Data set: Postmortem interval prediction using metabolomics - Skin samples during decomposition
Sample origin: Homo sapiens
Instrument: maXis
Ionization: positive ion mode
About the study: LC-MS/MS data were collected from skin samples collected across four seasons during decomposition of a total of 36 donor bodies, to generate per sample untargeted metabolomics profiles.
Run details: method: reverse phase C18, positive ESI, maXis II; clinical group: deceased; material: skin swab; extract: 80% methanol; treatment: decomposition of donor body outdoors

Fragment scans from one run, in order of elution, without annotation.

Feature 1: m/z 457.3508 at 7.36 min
m/z & RelativeIntensity \\
93.046 & 25 \\
114.837 & 22 \\
127.078 & 27 \\
157.084 & 30 \\
193.161 & 32 \\
201.126 & 23 \\
215.174 & 25 \\
219.047 & 22 \\
219.089 & 24 \\
233.151 & 22 \\
245.219 & 22 \\
337.151 & 24 \\
363.313 & 20 \\
371.302 & 21 \\
413.398 & 21 \\
422.334 & 37 \\
436.352 & 24 \\
439.361 & 26 \\
441.336 & 23 \\
442.334 & 22 \\
455.359 & 49 \\
457.349 & 999 \\

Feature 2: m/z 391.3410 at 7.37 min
m/z & RelativeIntensity \\
87.038 & 174 \\
89.058 & 391 \\
113.134 & 115 \\
133.085 & 313 \\
149.023 & 251 \\
151.052 & 143 \\
175.110 & 155 \\
177.111 & 999 \\
195.126 & 555 \\
196.113 & 168 \\
197.016 & 124 \\
197.227 & 90 \\
202.115 & 105 \\
248.145 & 199 \\
261.206 & 146 \\
275.076 & 133 \\
275.193 & 130 \\
285.273 & 168 \\
290.233 & 102 \\
302.164 & 136 \\
375.317 & 158 \\
389.238 & 115 \\

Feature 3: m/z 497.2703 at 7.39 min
m/z & RelativeIntensity \\
97.094 & 23 \\
111.094 & 25 \\
139.047 & 21 \\
154.085 & 23 \\
161.090 & 21 \\
169.089 & 27 \\
171.092 & 32 \\
173.115 & 39 \\
191.117 & 23 \\
247.163 & 28 \\
251.204 & 23 \\
261.091 & 62 \\
277.207 & 53 \\
279.234 & 22 \\
329.065 & 26 \\
385.148 & 75 \\
441.210 & 197 \\
442.210 & 43 \\
479.364 & 27 \\
495.261 & 57 \\
495.302 & 23 \\
497.271 & 999 \\

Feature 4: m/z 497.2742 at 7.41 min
m/z & RelativeIntensity \\
97.104 & 37 \\
99.081 & 69 \\
167.126 & 40 \\
251.122 & 38 \\
260.257 & 40 \\
260.282 & 41 \\
261.109 & 116 \\
269.130 & 41 \\
277.214 & 70 \\
295.237 & 50 \\
311.255 & 54 \\
329.088 & 49 \\
421.189 & 45 \\
441.205 & 246 \\
442.191 & 57 \\
457.316 & 45 \\
469.246 & 43 \\
480.404 & 41 \\
495.219 & 75 \\
495.258 & 187 \\
495.365 & 57 \\
497.271 & 999 \\

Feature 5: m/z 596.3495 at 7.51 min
m/z & RelativeIntensity \\
117.095 & 344 \\
131.043 & 164 \\
162.982 & 301 \\
180.964 & 183 \\
180.990 & 999 \\
218.001 & 180 \\
233.179 & 176 \\
234.999 & 190 \\
236.004 & 154 \\
237.053 & 607 \\
244.985 & 159 \\
259.206 & 159 \\
262.994 & 980 \\
293.119 & 273 \\
303.230 & 166 \\
319.042 & 204 \\
349.178 & 268 \\
449.410 & 185 \\
505.261 & 209 \\
579.296 & 261 \\
579.338 & 588 \\
580.342 & 330 \\

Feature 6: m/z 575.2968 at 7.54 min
m/z & RelativeIntensity \\
93.072 & 217 \\
101.096 & 234 \\
163.061 & 180 \\
232.147 & 171 \\
235.003 & 168 \\
249.015 & 180 \\
263.002 & 297 \\
293.197 & 251 \\
337.085 & 777 \\
337.111 & 999 \\
338.106 & 231 \\
365.079 & 257 \\
365.133 & 845 \\
366.122 & 197 \\
383.196 & 694 \\
413.378 & 243 \\
473.392 & 191 \\
519.341 & 166 \\
540.463 & 171 \\
573.289 & 180 \\
573.431 & 271 \\
575.302 & 731 \\

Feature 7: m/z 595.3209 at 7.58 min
m/z & RelativeIntensity \\
99.010 & 245 \\
173.062 & 121 \\
180.984 & 999 \\
198.999 & 121 \\
237.051 & 236 \\
253.049 & 161 \\
293.111 & 174 \\
293.171 & 132 \\
301.139 & 121 \\
305.258 & 147 \\
325.063 & 174 \\
349.177 & 245 \\
350.181 & 118 \\
409.118 & 147 \\
465.186 & 486 \\
487.385 & 118 \\
521.226 & 227 \\
521.266 & 328 \\
522.234 & 120 \\
539.261 & 185 \\
579.344 & 172 \\
593.326 & 134 \\

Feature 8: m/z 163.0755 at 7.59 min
m/z & RelativeIntensity \\
104.894 & 155 \\
105.031 & 507 \\
135.074 & 85 \\
163.078 & 999 \\

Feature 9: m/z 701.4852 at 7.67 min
m/z & RelativeIntensity \\
163.077 & 71 \\
195.101 & 73 \\
197.022 & 69 \\
222.140 & 113 \\
233.070 & 92 \\
247.064 & 86 \\
251.052 & 140 \\
256.108 & 96 \\
383.262 & 69 \\
417.295 & 112 \\
429.338 & 86 \\
479.196 & 116 \\
480.376 & 69 \\
492.411 & 71 \\
493.318 & 70 \\
523.272 & 69 \\
547.436 & 77 \\
597.305 & 77 \\
625.326 & 92 \\
698.522 & 71 \\
699.464 & 80 \\
701.483 & 999 \\

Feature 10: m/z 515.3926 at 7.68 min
m/z & RelativeIntensity \\
135.108 & 753 \\
163.078 & 670 \\
191.186 & 575 \\
205.200 & 726 \\
216.139 & 602 \\
224.141 & 547 \\
242.133 & 794 \\
246.118 & 766 \\
247.093 & 848 \\
249.205 & 547 \\
311.103 & 999 \\
331.183 & 712 \\
339.249 & 821 \\
371.118 & 780 \\
385.161 & 616 \\
455.267 & 766 \\
473.272 & 547 \\
495.384 & 862 \\
499.383 & 807 \\
513.294 & 780 \\
513.339 & 670 \\
513.365 & 726 \\

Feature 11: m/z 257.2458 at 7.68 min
m/z & RelativeIntensity \\
83.087 & 999 \\
117.079 & 373 \\
143.076 & 268 \\
218.113 & 537 \\
239.126 & 716 \\
247.082 & 522 \\

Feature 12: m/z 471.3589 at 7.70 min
m/z & RelativeIntensity \\
173.118 & 113 \\
175.138 & 125 \\
177.158 & 95 \\
195.091 & 121 \\
209.120 & 103 \\
217.193 & 140 \\
247.132 & 139 \\
261.107 & 212 \\
279.234 & 105 \\
287.171 & 115 \\
304.198 & 105 \\
307.201 & 162 \\
407.299 & 101 \\
411.322 & 125 \\
451.324 & 182 \\
451.383 & 135 \\
453.350 & 180 \\
454.232 & 107 \\
454.303 & 144 \\
469.246 & 139 \\
469.334 & 136 \\
471.358 & 999 \\

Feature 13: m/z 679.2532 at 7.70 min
m/z & RelativeIntensity \\
165.094 & 34 \\
181.081 & 40 \\
193.081 & 47 \\
203.143 & 32 \\
247.017 & 31 \\
336.998 & 41 \\
337.103 & 516 \\
338.039 & 30 \\
338.098 & 96 \\
339.122 & 70 \\
349.191 & 31 \\
364.290 & 36 \\
365.046 & 65 \\
365.133 & 999 \\
366.070 & 37 \\
366.087 & 42 \\
366.136 & 298 \\
367.143 & 70 \\
473.302 & 35 \\
490.299 & 31 \\
663.466 & 52 \\
677.435 & 67 \\

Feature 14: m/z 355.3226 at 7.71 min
m/z & RelativeIntensity \\
97.099 & 215 \\
147.082 & 287 \\
153.070 & 269 \\
167.141 & 175 \\
181.197 & 264 \\
222.046 & 224 \\
225.183 & 273 \\
227.190 & 237 \\
251.235 & 193 \\
296.206 & 202 \\
297.225 & 264 \\
309.316 & 179 \\
314.292 & 157 \\
315.276 & 179 \\
317.211 & 175 \\
331.292 & 667 \\
332.310 & 242 \\
333.312 & 157 \\
338.288 & 228 \\
349.302 & 170 \\
353.177 & 161 \\
355.319 & 999 \\

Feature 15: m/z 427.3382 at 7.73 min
m/z & RelativeIntensity \\
93.069 & 326 \\
121.089 & 291 \\
153.093 & 602 \\
161.136 & 271 \\
169.110 & 307 \\
187.123 & 248 \\
187.146 & 307 \\
218.155 & 311 \\
223.148 & 256 \\
225.083 & 236 \\
236.256 & 244 \\
239.129 & 240 \\
253.186 & 256 \\
277.250 & 264 \\
285.173 & 318 \\
317.278 & 259 \\
383.270 & 244 \\
383.348 & 271 \\
393.357 & 275 \\
407.353 & 291 \\
411.354 & 330 \\
425.343 & 999 \\

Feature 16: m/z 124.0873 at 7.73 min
m/z & RelativeIntensity \\
124.087 & 999 \\

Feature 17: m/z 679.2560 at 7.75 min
m/z & RelativeIntensity \\
91.053 & 34 \\
111.044 & 43 \\
177.101 & 32 \\
209.084 & 30 \\
210.101 & 40 \\
309.277 & 27 \\
315.154 & 26 \\
325.181 & 26 \\
337.107 & 262 \\
338.108 & 129 \\
339.093 & 26 \\
355.306 & 35 \\
365.136 & 999 \\
366.138 & 264 \\
367.148 & 36 \\
445.224 & 28 \\
521.366 & 29 \\
564.309 & 25 \\
676.344 & 25 \\
677.327 & 48 \\
677.399 & 66 \\
677.437 & 36 \\

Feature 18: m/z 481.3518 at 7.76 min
m/z & RelativeIntensity \\
125.089 & 19 \\
165.100 & 29 \\
169.124 & 24 \\
178.130 & 20 \\
179.175 & 26 \\
180.065 & 27 \\
191.177 & 27 \\
198.978 & 21 \\
217.121 & 34 \\
237.053 & 22 \\
245.238 & 28 \\
311.136 & 21 \\
315.207 & 24 \\
325.202 & 20 \\
365.077 & 19 \\
406.238 & 26 \\
423.364 & 26 \\
463.378 & 19 \\
465.371 & 42 \\
478.473 & 20 \\
479.314 & 43 \\
481.353 & 999 \\

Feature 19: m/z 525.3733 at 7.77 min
m/z & RelativeIntensity \\
95.077 & 207 \\
123.120 & 203 \\
127.151 & 176 \\
161.104 & 255 \\
167.073 & 207 \\
217.159 & 270 \\
231.204 & 180 \\
243.219 & 195 \\
263.059 & 210 \\
265.234 & 203 \\
267.083 & 173 \\
283.152 & 270 \\
295.170 & 180 \\
325.125 & 237 \\
353.199 & 214 \\
368.374 & 248 \\
369.214 & 222 \\
453.174 & 214 \\
509.381 & 192 \\
523.302 & 559 \\
523.352 & 999 \\
525.376 & 826 \\

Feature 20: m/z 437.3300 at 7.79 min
m/z & RelativeIntensity \\
86.069 & 65 \\
97.068 & 83 \\
109.096 & 56 \\
163.146 & 44 \\
177.125 & 55 \\
179.072 & 50 \\
217.185 & 46 \\
219.174 & 70 \\
232.110 & 45 \\
247.251 & 36 \\
271.254 & 40 \\
273.138 & 46 \\
280.228 & 38 \\
295.224 & 68 \\
309.151 & 36 \\
311.229 & 35 \\
311.278 & 239 \\
312.266 & 60 \\
324.288 & 40 \\
382.339 & 38 \\
435.227 & 71 \\
437.327 & 999 \\

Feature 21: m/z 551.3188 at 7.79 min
m/z & RelativeIntensity \\
116.067 & 109 \\
163.076 & 81 \\
165.109 & 72 \\
265.134 & 94 \\
275.164 & 119 \\
293.211 & 82 \\
297.150 & 73 \\
297.270 & 72 \\
304.164 & 71 \\
337.075 & 73 \\
338.114 & 181 \\
367.285 & 73 \\
377.205 & 112 \\
393.307 & 79 \\
437.303 & 79 \\
449.257 & 90 \\
477.210 & 109 \\
495.264 & 170 \\
548.357 & 72 \\
549.348 & 79 \\
549.393 & 97 \\
551.320 & 999 \\

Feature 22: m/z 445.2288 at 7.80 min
m/z & RelativeIntensity \\
85.103 & 246 \\
111.112 & 155 \\
171.110 & 124 \\
175.117 & 129 \\
191.097 & 129 \\
245.142 & 145 \\
255.182 & 152 \\
287.195 & 216 \\
297.219 & 284 \\
301.207 & 131 \\
315.104 & 134 \\
315.235 & 197 \\
333.107 & 133 \\
339.284 & 214 \\
365.301 & 124 \\
381.349 & 143 \\
409.351 & 420 \\
427.356 & 436 \\
428.339 & 194 \\
429.278 & 134 \\
443.327 & 319 \\
445.230 & 999 \\

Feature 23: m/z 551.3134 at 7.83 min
m/z & RelativeIntensity \\
154.066 & 26 \\
159.111 & 32 \\
201.145 & 37 \\
211.156 & 30 \\
221.090 & 31 \\
231.214 & 44 \\
263.117 & 43 \\
268.120 & 39 \\
326.229 & 28 \\
333.312 & 41 \\
341.251 & 35 \\
407.212 & 28 \\
421.183 & 45 \\
429.374 & 28 \\
457.243 & 28 \\
495.263 & 32 \\
511.317 & 29 \\
511.357 & 44 \\
549.254 & 90 \\
549.343 & 60 \\
549.381 & 85 \\
551.318 & 999 \\

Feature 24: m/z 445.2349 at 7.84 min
m/z & RelativeIntensity \\
158.102 & 207 \\
167.146 & 220 \\
172.138 & 199 \\
175.153 & 294 \\
213.133 & 290 \\
225.082 & 323 \\
236.141 & 203 \\
247.223 & 244 \\
259.051 & 195 \\
259.245 & 244 \\
295.211 & 303 \\
305.179 & 207 \\
315.102 & 999 \\
333.103 & 182 \\
371.165 & 253 \\
385.354 & 195 \\
390.139 & 178 \\
426.315 & 203 \\
426.385 & 178 \\
427.297 & 514 \\
427.367 & 303 \\
443.334 & 443 \\

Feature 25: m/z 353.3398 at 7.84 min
m/z & RelativeIntensity \\
97.063 & 529 \\
113.136 & 282 \\
123.930 & 154 \\
171.131 & 452 \\
185.081 & 367 \\
187.157 & 282 \\
195.164 & 563 \\
223.043 & 273 \\
234.283 & 154 \\
255.254 & 367 \\
265.250 & 427 \\
307.202 & 367 \\
310.250 & 359 \\
313.294 & 367 \\
314.283 & 555 \\
331.283 & 999 \\
351.182 & 461 \\
351.211 & 273 \\
351.296 & 290 \\

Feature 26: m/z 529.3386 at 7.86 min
m/z & RelativeIntensity \\
170.089 & 96 \\
177.048 & 98 \\
195.058 & 173 \\
197.078 & 116 \\
207.042 & 116 \\
251.061 & 999 \\
251.133 & 107 \\
253.070 & 98 \\
269.069 & 874 \\
279.061 & 96 \\
283.150 & 202 \\
287.068 & 175 \\
307.117 & 137 \\
325.065 & 124 \\
325.127 & 723 \\
326.139 & 143 \\
353.209 & 137 \\
381.197 & 243 \\
382.202 & 118 \\
455.200 & 139 \\
455.253 & 169 \\
485.352 & 148 \\

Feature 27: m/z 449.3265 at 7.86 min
m/z & RelativeIntensity \\
103.037 & 588 \\
136.117 & 476 \\
178.079 & 532 \\
192.175 & 383 \\
203.089 & 485 \\
230.985 & 495 \\
233.077 & 373 \\
233.183 & 392 \\
262.260 & 458 \\
275.259 & 364 \\
292.277 & 579 \\
303.225 & 383 \\
306.239 & 392 \\
316.216 & 476 \\
325.297 & 458 \\
367.321 & 401 \\
392.353 & 383 \\
413.325 & 663 \\
431.321 & 401 \\
433.319 & 999 \\
447.357 & 383 \\
447.382 & 476 \\

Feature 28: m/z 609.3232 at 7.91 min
m/z & RelativeIntensity \\
95.053 & 95 \\
107.087 & 89 \\
141.088 & 123 \\
164.017 & 118 \\
169.105 & 105 \\
172.044 & 102 \\
197.138 & 100 \\
209.070 & 91 \\
223.080 & 109 \\
259.254 & 102 \\
267.146 & 102 \\
279.229 & 105 \\
293.180 & 105 \\
303.051 & 118 \\
395.362 & 104 \\
439.353 & 93 \\
553.263 & 275 \\
554.241 & 93 \\
589.341 & 98 \\
606.378 & 105 \\
607.339 & 109 \\
609.329 & 999 \\

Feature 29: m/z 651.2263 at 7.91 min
m/z & RelativeIntensity \\
87.041 & 77 \\
115.074 & 137 \\
117.091 & 289 \\
175.135 & 233 \\
179.174 & 63 \\
211.155 & 80 \\
218.150 & 64 \\
261.103 & 69 \\
293.219 & 83 \\
309.281 & 72 \\
315.169 & 64 \\
337.104 & 999 \\
338.088 & 182 \\
367.253 & 86 \\
370.207 & 64 \\
467.345 & 89 \\
484.320 & 72 \\
484.367 & 89 \\
615.446 & 89 \\
632.464 & 65 \\
649.276 & 78 \\
649.426 & 133 \\

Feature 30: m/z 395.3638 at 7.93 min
m/z & RelativeIntensity \\
94.073 & 202 \\
95.042 & 202 \\
97.103 & 223 \\
109.105 & 184 \\
147.114 & 205 \\
157.083 & 112 \\
185.137 & 181 \\
189.172 & 154 \\
199.144 & 166 \\
216.189 & 121 \\
219.203 & 139 \\
227.178 & 148 \\
235.242 & 124 \\
283.241 & 154 \\
314.285 & 178 \\
377.287 & 124 \\
377.320 & 193 \\
377.378 & 136 \\
378.345 & 139 \\
393.325 & 305 \\
393.358 & 341 \\
395.362 & 999 \\
